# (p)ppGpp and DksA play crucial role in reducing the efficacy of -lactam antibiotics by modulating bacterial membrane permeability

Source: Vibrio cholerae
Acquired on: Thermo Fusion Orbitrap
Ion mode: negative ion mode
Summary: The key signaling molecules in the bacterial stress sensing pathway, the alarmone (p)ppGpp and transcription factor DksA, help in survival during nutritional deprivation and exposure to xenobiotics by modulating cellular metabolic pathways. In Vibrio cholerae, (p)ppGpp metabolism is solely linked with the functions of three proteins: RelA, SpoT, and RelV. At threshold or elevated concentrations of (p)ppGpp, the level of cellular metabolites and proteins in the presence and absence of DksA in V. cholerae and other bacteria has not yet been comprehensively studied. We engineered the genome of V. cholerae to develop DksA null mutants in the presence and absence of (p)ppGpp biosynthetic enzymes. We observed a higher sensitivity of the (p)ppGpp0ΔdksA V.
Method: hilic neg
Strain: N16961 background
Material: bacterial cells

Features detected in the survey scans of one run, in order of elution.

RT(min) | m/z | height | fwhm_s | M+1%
5.25 | 257.2399 | 6.3e3 | 14 | -
5.25 | 207.9995 | 5.2e3 | 11 | -
5.25 | 266.7962 | 4.9e3 | 14 | -
5.25 | 104.9537 | 4.9e3 | 14 | -
5.28 | 221.9764 | 3.3e4 | 16 | -
5.28 | 247.0405 | 2.7e4 | 18 | -
5.28 | 246.0209 | 2.3e4 | 12 | -
5.28 | 258.1461 | 1.8e4 | 14 | -
5.28 | 232.0053 | 1.8e4 | 18 | -
5.28 | 206.0024 | 1.5e4 | 14 | -
5.28 | 314.7310 | 1.1e4 | 21 | -
5.28 | 312.7338 | 9.7e3 | 21 | -
5.28 | 634.4195 | 8.0e3 | 21 | -
5.28 | 205.0830 | 7.1e3 | 27 | -
5.28 | 301.0791 | 7.0e3 | 12 | -
5.28 | 229.0299 | 6.4e3 | 25 | -
5.28 | 298.7570 | 5.8e3 | 23 | -
5.28 | 372.6896 | 5.5e3 | 14 | -
5.28 | 354.7443 | 5.4e3 | 20 | -
5.28 | 272.0626 | 5.2e3 | 11 | -
5.28 | 159.0661 | 5.1e3 | 11 | -
5.28 | 390.6615 | 5.0e3 | 14 | -
5.31 | 91.0035 | 2.1e4 | 137 | -
5.31 | 209.0667 | 1.9e4 | 14 | -
5.31 | 311.0999 | 1.5e4 | 18 | -
5.31 | 223.9735 | 9.5e3 | 18 | -
5.31 | 168.9141 | 7.1e3 | 46 | -
5.31 | 168.8575 | 6.5e3 | 41 | -
5.31 | 251.0775 | 5.9e3 | 12 | -
5.31 | 230.0470 | 5.9e3 | 11 | -
5.31 | 170.9111 | 5.8e3 | 37 | -
5.31 | 158.1266 | 5.5e3 | 68 | -
5.31 | 310.8982 | 5.0e3 | 18 | -
5.31 | 276.8641 | 4.8e3 | 16 | -
5.34 | 328.1074 | 3.8e4 | 9 | -
5.34 | 282.8089 | 9.9e3 | 48 | -
5.34 | 290.8406 | 9.9e3 | 30 | -
5.34 | 258.9185 | 9.2e3 | 18 | -
5.34 | 292.8378 | 7.5e3 | 41 | -
5.34 | 182.0751 | 6.2e3 | 16 | -
5.34 | 356.7415 | 5.4e3 | 37 | -
5.37 | 159.0774 | 3.0e4 | 25 | -
5.37 | 242.0519 | 2.8e4 | 11 | -
5.37 | 232.9755 | 2.5e4 | 57 | -
5.37 | 143.9784 | 1.4e4 | 53 | -
5.37 | 187.0098 | 1.0e4 | 57 | -
5.37 | 229.9525 | 8.7e3 | 12 | -
5.37 | 188.9717 | 7.3e3 | 32 | -
5.37 | 190.0370 | 6.7e3 | 37 | -
5.37 | 178.9429 | 6.3e3 | 39 | -
5.37 | 226.9367 | 5.5e3 | 34 | -
5.37 | 218.9598 | 5.5e3 | 50 | -
5.37 | 281.0363 | 5.1e3 | 9 | -
5.40 | 202.9874 | 5.1e4 | 52 | -
5.40 | 157.9941 | 4.7e4 | 144 | -
5.40 | 140.9860 | 8.7e3 | 154 | -
5.40 | 169.8768 | 6.8e3 | 62 | -
5.40 | 158.0457 | 6.3e3 | 12 | -
5.40 | 332.8512 | 5.3e3 | 12 | -
5.43 | 215.9368 | 2.0e4 | 27 | -
5.43 | 191.0561 | 6.1e3 | 23 | -
5.43 | 354.8122 | 5.8e3 | 18 | -
5.43 | 461.2257 | 5.5e3 | 14 | -
5.43 | 288.9656 | 5.3e3 | 16 | -
5.43 | 127.0763 | 5.3e3 | 53 | -
5.43 | 313.0100 | 4.9e3 | 14 | -
5.46 | 924.4854 | 2.4e4 | 11 | 96
5.46 | 318.8354 | 2.2e4 | 21 | -
5.46 | 161.0567 | 1.4e4 | 14 | -
5.46 | 132.9950 | 1.3e4 | 9 | -
5.46 | 392.7681 | 1.3e4 | 18 | -
5.46 | 289.0179 | 1.1e4 | 14 | -
5.46 | 187.1088 | 1.1e4 | 9 | -
5.46 | 468.6978 | 9.6e3 | 21 | -
5.46 | 470.6952 | 8.3e3 | 18 | -
5.46 | 466.7005 | 7.9e3 | 25 | -
5.46 | 477.1729 | 7.8e3 | 7 | -
5.46 | 132.9991 | 7.7e3 | 14 | -
5.46 | 136.8627 | 7.7e3 | 50 | -
5.46 | 888.9691 | 6.6e3 | 12 | 112
5.46 | 977.4963 | 6.5e3 | 11 | 121
5.46 | 313.0780 | 6.2e3 | 7 | -
5.46 | 528.6536 | 5.3e3 | 18 | -
5.49 | 135.0183 | 5.6e4 | 23 | -
5.49 | 146.0821 | 5.1e4 | 16 | -
5.49 | 206.9468 | 2.0e4 | 18 | -
5.49 | 359.1197 | 1.5e4 | 14 | -
5.49 | 500.6578 | 1.5e4 | 12 | 32
5.49 | 200.0331 | 1.1e4 | 16 | -
5.49 | 190.0043 | 1.0e4 | 18 | -
5.49 | 342.8799 | 9.4e3 | 19 | -
5.49 | 378.7912 | 9.3e3 | 16 | -
5.49 | 133.4225 | 9.2e3 | 14 | -
5.49 | 230.9234 | 8.3e3 | 32 | -
5.49 | 396.7628 | 7.6e3 | 16 | -
5.49 | 544.6279 | 6.5e3 | 19 | -
5.49 | 304.8566 | 6.5e3 | 37 | -
5.52 | 143.0348 | 5.0e4 | 18 | -
5.52 | 239.0773 | 3.8e4 | 19 | 10
5.52 | 225.0617 | 3.0e4 | 19 | -
5.52 | 218.0332 | 2.3e4 | 23 | -
5.52 | 131.0349 | 2.2e4 | 19 | -
5.52 | 214.0488 | 2.1e4 | 18 | -
5.52 | 217.0369 | 1.2e4 | 21 | -
5.52 | 280.8118 | 9.3e3 | 32 | -
5.52 | 133.0331 | 9.1e3 | 12 | -
5.52 | 296.1353 | 9.0e3 | 16 | -
5.52 | 376.7940 | 8.6e3 | 19 | -
5.52 | 337.0545 | 8.4e3 | 18 | -
5.52 | 133.0318 | 8.4e3 | 16 | -
5.52 | 342.9478 | 8.2e3 | 14 | -
5.52 | 452.7237 | 7.8e3 | 18 | -
5.52 | 328.9005 | 7.6e3 | 30 | -
5.52 | 364.8952 | 7.1e3 | 16 | -
5.52 | 966.5160 | 7.0e3 | 20 | 109
5.52 | 132.9975 | 6.8e3 | 12 | -
5.52 | 362.8982 | 6.7e3 | 14 | -
5.52 | 454.7209 | 6.4e3 | 14 | -
5.52 | 306.8535 | 6.1e3 | 35 | -
5.52 | 159.1025 | 6.1e3 | 57 | -
5.52 | 322.8302 | 5.4e3 | 14 | -
5.52 | 198.0748 | 5.4e3 | 12 | -
5.52 | 323.0388 | 5.1e3 | 11 | -
5.52 | 238.9577 | 4.8e3 | 9 | -
5.55 | 161.0454 | 5.7e4 | 19 | -
5.55 | 113.0243 | 5.3e4 | 19 | -
5.55 | 304.9918 | 2.7e4 | 16 | -
5.55 | 923.0002 | 2.2e4 | 12 | 93
5.55 | 278.0438 | 1.9e4 | 12 | -
5.55 | 320.8327 | 1.8e4 | 21 | -
5.55 | 394.7653 | 1.7e4 | 19 | -
5.55 | 188.0564 | 1.4e4 | 16 | -
5.55 | 228.9289 | 1.2e4 | 23 | -
5.55 | 302.8615 | 1.1e4 | 21 | -
5.55 | 360.1301 | 9.5e3 | 12 | -
5.55 | 240.9523 | 9.4e3 | 34 | -
5.55 | 532.2628 | 8.9e3 | 12 | -
5.55 | 222.0620 | 8.7e3 | 16 | -
5.55 | 190.9728 | 8.7e3 | 16 | -
5.55 | 356.8095 | 8.6e3 | 14 | -
5.55 | 216.9078 | 8.3e3 | 27 | -
5.55 | 542.6306 | 7.6e3 | 25 | -
5.55 | 102.0276 | 6.3e3 | 28 | -
5.55 | 218.0225 | 5.4e3 | 9 | -
5.55 | 490.8131 | 5.1e3 | 11 | -
5.55 | 134.0279 | 4.9e3 | 12 | -
5.55 | 326.9060 | 4.9e3 | 12 | -
5.55 | 450.7266 | 4.8e3 | 16 | -
5.58 | 244.9028 | 3.1e4 | 21 | -
5.58 | 253.9993 | 2.6e4 | 18 | -
5.58 | 268.9474 | 1.6e4 | 25 | -
5.58 | 255.9965 | 9.7e3 | 14 | -
5.58 | 208.9439 | 8.1e3 | 19 | -
5.58 | 133.4234 | 7.9e3 | 14 | -
5.58 | 125.0243 | 7.1e3 | 23 | -
5.58 | 264.0282 | 6.7e3 | 14 | -
5.58 | 252.9734 | 6.6e3 | 23 | -
5.58 | 133.0298 | 6.2e3 | 16 | -
5.58 | 213.1245 | 6.1e3 | 7 | -
5.58 | 206.8790 | 6.0e3 | 27 | -
5.58 | 380.7870 | 5.5e3 | 19 | -
5.58 | 198.0174 | 5.4e3 | 9 | -
5.58 | 244.1304 | 5.1e3 | 12 | -
5.61 | 218.0065 | 1.4e4 | 46 | -
5.61 | 246.9000 | 1.3e4 | 21 | -
5.61 | 254.9317 | 1.0e4 | 23 | -
5.61 | 327.9320 | 6.8e3 | 14 | -
5.61 | 134.0203 | 6.2e3 | 12 | -
5.61 | 366.9245 | 5.8e3 | 21 | -
5.61 | 403.8618 | 5.3e3 | 12 | -
5.61 | 277.0865 | 5.3e3 | 12 | -
5.61 | 509.6631 | 5.2e3 | 9 | -
5.61 | 490.9534 | 4.8e3 | 7 | -
5.61 | 123.0086 | 4.8e3 | 35 | -
5.64 | 343.0204 | 2.5e4 | 9 | -
5.64 | 320.9731 | 2.3e4 | 9 | -
5.64 | 392.9084 | 1.8e4 | 9 | -
5.64 | 417.0209 | 1.5e4 | 7 | -
5.64 | 394.9055 | 1.4e4 | 11 | -
5.64 | 303.0021 | 1.2e4 | 7 | -
5.64 | 466.8411 | 1.1e4 | 9 | -
5.64 | 416.9530 | 1.1e4 | 7 | -
5.64 | 213.0168 | 8.2e3 | 9 | -
5.64 | 132.6080 | 5.8e3 | 14 | -
5.64 | 173.1182 | 5.7e3 | 37 | -
5.64 | 112.0402 | 5.4e3 | 27 | -
5.64 | 224.9784 | 4.8e3 | 18 | -
5.64 | 110.9851 | 4.8e3 | 14 | -
5.67 | 318.9759 | 5.6e4 | 9 | -
5.67 | 234.9759 | 3.7e4 | 46 | -
5.67 | 212.0331 | 1.4e4 | 11 | -
5.67 | 468.8383 | 1.4e4 | 9 | -
5.67 | 163.0400 | 1.1e4 | 25 | -
5.67 | 132.9955 | 1.1e4 | 11 | -
5.67 | 327.0464 | 1.0e4 | 7 | -
5.67 | 256.1556 | 7.4e3 | 9 | -
5.67 | 220.9961 | 7.0e3 | 18 | -
5.67 | 490.8858 | 6.8e3 | 9 | -
5.67 | 187.9885 | 6.3e3 | 11 | -
5.67 | 156.0301 | 6.1e3 | 12 | -
